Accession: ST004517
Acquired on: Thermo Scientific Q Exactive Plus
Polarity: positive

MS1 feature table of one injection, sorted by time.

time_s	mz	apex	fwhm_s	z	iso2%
747	920.3532	1.3e6	4	1	-
747	410.2380	1.0e6	5	1	-
747	557.2461	8.5e5	3	2	-
747	535.2327	8.1e5	3	-	-
747	346.3313	7.8e5	2	-	-
747	258.2790	7.1e5	6	-	-
747	513.2196	5.7e5	2	-	-
747	608.2616	5.7e5	3	-	-
747	298.2738	3.9e6	3	1	-
747	373.2733	8.8e5	6	-	-
747	280.2632	5.0e5	2	-	-
748	272.2945	9.9e5	3	-	-
748	286.2739	6.0e5	4	-	-
749	453.3566	1.7e6	3	-	-
749	343.2629	1.1e6	3	-	-
749	199.1689	7.1e5	4	-	-
749	341.2583	6.4e5	3	-	-
749	281.1381	5.8e5	3	-	-
749	272.2581	5.0e5	3	-	-
749	443.2998	4.9e5	6	-	-
750	484.3470	2.7e6	6	1	-
750	437.1927	1.8e6	3	1	-
750	846.4402	7.7e5	2	-	-
750	135.0800	6.4e5	4	-	-
750	460.2685	5.6e5	3	-	-
750	305.2107	1.3e6	3	-	-
750	467.3205	7.4e5	6	1	-
751	396.2586	3.1e6	4	1	-
751	556.4044	1.3e6	7	1	-
751	330.2456	7.8e5	3	-	-
751	401.3372	6.3e5	5	-	-
752	286.1434	1.4e6	3	-	-
752	299.2577	7.2e5	4	-	-
752	317.2682	5.2e5	3	-	-
753	327.0076	2.3e6	5	1	104
753	97.5142	1.6e6	53	-	-
753	331.0016	6.1e5	5	-	-
754	346.3311	2.9e6	4	1	-
754	286.3101	2.8e6	3	1	-
754	131.9741	5.2e5	57	-	-
754	468.3159	9.4e5	5	-	-
754	288.1591	7.9e5	3	-	-
754	431.3147	7.9e5	3	-	-
754	484.3626	6.3e5	3	-	-
754	255.1952	5.2e5	4	-	-
755	371.3262	1.4e6	2	-	-
755	258.2790	6.8e5	4	-	-
755	537.3783	5.9e5	4	2	-
755	390.3571	5.7e5	3	-	-
755	130.5215	4.8e5	57	-	-
756	515.3648	6.4e5	5	2	-
756	152.9947	5.7e5	58	-	-
757	417.3356	1.3e6	3	1	-
757	420.3313	8.0e5	2	-	-
757	449.3261	7.8e5	5	2	-
757	493.3521	6.6e5	4	2	-
757	471.3402	6.2e5	5	2	-
757	451.3045	5.7e5	13	1	-
757	399.3251	4.7e5	4	-	-
757	360.3102	3.3e6	2	1	-
757	376.2589	2.0e6	3	1	-
757	488.2445	1.1e6	5	-	-
757	339.2678	9.2e5	4	-	-
757	316.2843	8.7e5	3	-	-
757	416.3149	7.8e5	2	-	-
757	704.5138	5.5e5	5	1	-
757	247.1289	5.4e5	3	-	-
757	519.3289	5.0e5	9	1	-
757	529.2710	4.9e5	5	-	-
758	429.3099	5.4e5	4	-	-
759	387.1923	1.6e6	2	-	-
759	99.0135	1.5e6	53	-	-
759	409.2942	5.6e5	9	1	-
760	286.2736	2.2e6	6	-	-
760	109.0222	1.8e6	65	1	-
760	298.2737	6.9e5	5	-	-
760	111.9682	6.5e5	54	-	-
760	735.0290	5.1e5	3	3	-
760	660.4879	5.0e5	8	1	-
760	720.3533	4.8e5	4	3	-
761	490.1699	2.1e6	2	-	-
761	473.1432	1.2e6	4	-	-
761	115.9639	9.0e5	64	-	-
761	89.5065	3.9e6	28	-	-
761	482.3313	9.2e5	5	1	-
761	630.4409	9.0e5	8	1	-
762	264.1316	2.5e6	2	-	-
762	92.0367	2.1e6	106	-	-
762	355.2625	1.4e6	3	-	-
762	255.1264	1.3e6	3	-	-
762	621.4173	7.1e5	7	-	-
762	661.6527	5.6e5	3	-	-
762	566.3810	4.9e5	3	-	-
763	714.4920	4.2e6	3	1	-
763	599.4353	1.7e6	6	1	-
763	511.3463	1.6e6	5	1	-
763	276.0952	9.4e5	4	1	-
763	542.3524	8.9e5	5	1	-
763	917.4237	7.5e5	4	2	-
763	165.0907	7.1e5	3	-	-
763	522.3541	5.8e5	5	-	-
763	961.4485	4.9e5	4	2	-
764	397.1999	2.7e6	3	-	-
764	165.0754	2.5e6	3	-	-
764	107.0852	2.1e6	3	-	-
764	91.0540	2.1e6	3	-	-
764	244.0739	2.1e6	3	2	-
764	460.2685	2.1e6	6	1	-
764	295.1171	2.1e6	3	-	-
764	429.1169	1.7e6	4	1	-
764	458.2527	1.6e6	3	-	-
764	515.1349	1.5e6	4	1	21
764	446.1434	1.4e6	4	-	-
764	556.3677	1.0e6	4	-	-
764	264.5872	1.0e6	3	-	-
764	262.5352	9.8e5	3	-	-
764	94.0461	9.5e5	3	-	-
764	272.2944	9.5e5	11	1	-
764	321.2055	9.0e5	3	-	-
764	453.1662	8.7e5	5	1	-
764	895.4089	7.0e5	4	2	-
764	256.5818	7.0e5	4	-	-
764	129.0542	6.8e5	2	-	-
764	283.0485	6.7e5	3	-	-
764	335.0571	6.2e5	3	-	-
764	236.0688	5.8e5	3	-	-
764	105.0696	5.7e5	3	-	-
764	500.3423	5.5e5	4	-	-
764	118.0648	5.3e5	5	-	-
764	533.3279	5.2e5	5	-	-
764	256.2267	4.8e5	6	-	-
764	946.9269	4.7e5	3	-	-
764	94.5982	4.6e5	2	-	-
765	89.5065	4.0e6	30	-	-
765	84.0809	1.8e6	120	1	-
765	873.3972	8.8e5	3	2	-
765	880.3866	7.9e5	3	2	-
765	851.8851	7.6e5	3	-	-
765	858.3740	7.5e5	4	2	-
765	258.2788	6.9e5	5	-	-
765	551.3022	6.8e5	3	-	-
765	902.3992	6.6e5	3	2	-
765	456.3161	6.2e5	3	2	-
765	867.3684	5.3e5	5	1	-
765	478.3280	5.2e5	5	-	-
765	807.3581	1.1e6	4	2	-
765	829.3704	1.1e6	4	2	-
765	497.3465	1.1e6	31	-	-
765	332.2611	7.2e5	3	-	-
765	156.9906	6.7e5	53	-	-
765	401.3409	6.0e5	2	-	-
765	183.0802	5.9e5	3	-	-
765	814.3470	5.5e5	3	2	-
765	836.3602	5.2e5	5	-	-
765	528.2943	4.7e5	8	1	-
766	440.2845	2.6e6	5	1	-
766	417.3356	1.8e6	3	1	-
766	468.2795	1.6e6	5	1	-
766	785.3446	1.1e6	3	2	-
766	518.3230	8.9e5	3	-	-
766	763.3322	8.6e5	4	2	-
766	119.0830	8.5e5	7	-	-
766	446.2526	6.2e5	6	-	-
766	792.3336	5.7e5	3	2	-
766	99.0121	5.6e5	54	-	-
767	389.2679	1.4e6	3	-	-
767	97.9686	6.8e5	64	-	-
767	406.2945	6.5e5	2	-	-
767	770.3211	4.9e5	4	-	-
768	409.3419	2.9e6	2	1	-
768	99.5121	2.8e6	64	-	-
768	297.2421	1.6e6	6	-	-
768	100.5098	1.2e6	49	-	-
768	315.2526	1.2e6	3	-	-
768	279.2314	1.0e6	7	1	-
768	741.3190	9.4e5	4	2	-
768	719.3056	8.7e5	4	2	-
768	760.1855	6.1e5	2	-	-
768	632.4388	5.7e5	4	2	-
768	107.5171	5.4e5	51	-	-
768	748.3083	4.7e5	3	2	-
768	716.5081	3.5e6	3	1	-
768	141.9584	2.0e6	68	-	-
768	286.3101	1.1e6	5	1	-
768	610.4258	5.8e5	4	2	-
768	284.2945	5.3e5	3	-	-
768	110.5201	5.0e5	33	-	-
768	697.2930	4.8e5	3	2	-
769	98.0135	7.3e5	71	-	-
769	330.2997	5.2e5	2	-	-
769	588.4125	5.0e5	5	2	-
770	373.2732	7.2e5	4	-	-
770	804.2117	7.0e5	2	-	-
770	314.3049	6.5e5	4	-	-
770	566.3993	6.4e5	5	2	-
770	787.1849	5.4e5	3	-	-
770	113.0165	5.2e5	38	-	-
770	120.0253	4.7e5	66	-	-
771	542.3885	3.4e6	5	1	21
772	846.4404	3.8e6	3	1	-
